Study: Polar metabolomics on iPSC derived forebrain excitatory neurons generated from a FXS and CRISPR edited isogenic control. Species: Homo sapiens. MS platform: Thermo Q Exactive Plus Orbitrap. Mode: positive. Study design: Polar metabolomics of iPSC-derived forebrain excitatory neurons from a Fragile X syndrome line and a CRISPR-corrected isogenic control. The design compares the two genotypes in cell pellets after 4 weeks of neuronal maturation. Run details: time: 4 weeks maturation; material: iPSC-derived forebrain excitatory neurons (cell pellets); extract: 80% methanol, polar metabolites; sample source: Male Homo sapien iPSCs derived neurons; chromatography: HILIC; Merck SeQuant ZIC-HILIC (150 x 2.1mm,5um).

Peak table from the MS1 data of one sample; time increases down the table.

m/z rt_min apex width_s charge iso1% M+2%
276.975 13.49 2.5e4 36 - - -
227.102 13.49 2.4e4 38 - - -
180.904 13.49 2.0e4 12 - - -
299.949 13.51 3.0e4 139 - - -
229.166 13.54 4.5e4 46 - - -
124.938 13.54 3.4e4 71 - - -
71.069 13.54 3.2e4 43 - - -
147.065 13.54 3.2e4 73 - - -
135.077 13.54 2.6e4 33 - - -
126.103 13.54 2.1e4 44 - - -
146.154 13.54 1.9e4 12 - - -
138.103 13.56 2.6e4 23 - - -
142.052 13.59 2.9e4 30 - - -
100.025 13.59 1.9e4 12 - - -
116.127 13.61 2.3e4 22 - - -
277.967 13.61 2.2e4 38 - - -
163.098 13.61 2.1e4 13 - - -
275.175 13.61 2.0e4 13 - - -
130.109 13.63 1.4e5 36 - - -
166.097 13.63 3.0e4 113 - - -
199.108 13.63 2.1e4 25 - - -
119.086 13.66 1.4e5 215 - - -
127.123 13.66 2.7e4 74 - - -
120.091 13.68 4.4e4 28 - - -
107.061 13.68 2.5e4 70 - - -
153.066 13.68 2.4e4 10 - - -
251.070 13.68 2.3e4 28 - - -
140.997 13.68 2.2e4 29 - - -
230.125 13.71 9.4e4 29 - - -
145.986 13.71 9.0e4 99 - - -
237.955 13.71 2.5e4 20 - - -
106.052 13.71 2.3e4 57 - - -
137.107 13.71 2.3e4 19 - - -
118.098 13.71 2.2e4 28 - - -
341.880 13.71 1.9e4 7 - - -
142.098 13.71 1.8e4 10 - - -
123.092 13.73 3.0e4 32 - - -
145.979 13.76 2.7e4 13 - - -
186.112 13.76 2.6e4 51 - - -
120.056 13.76 2.4e4 9 - - -
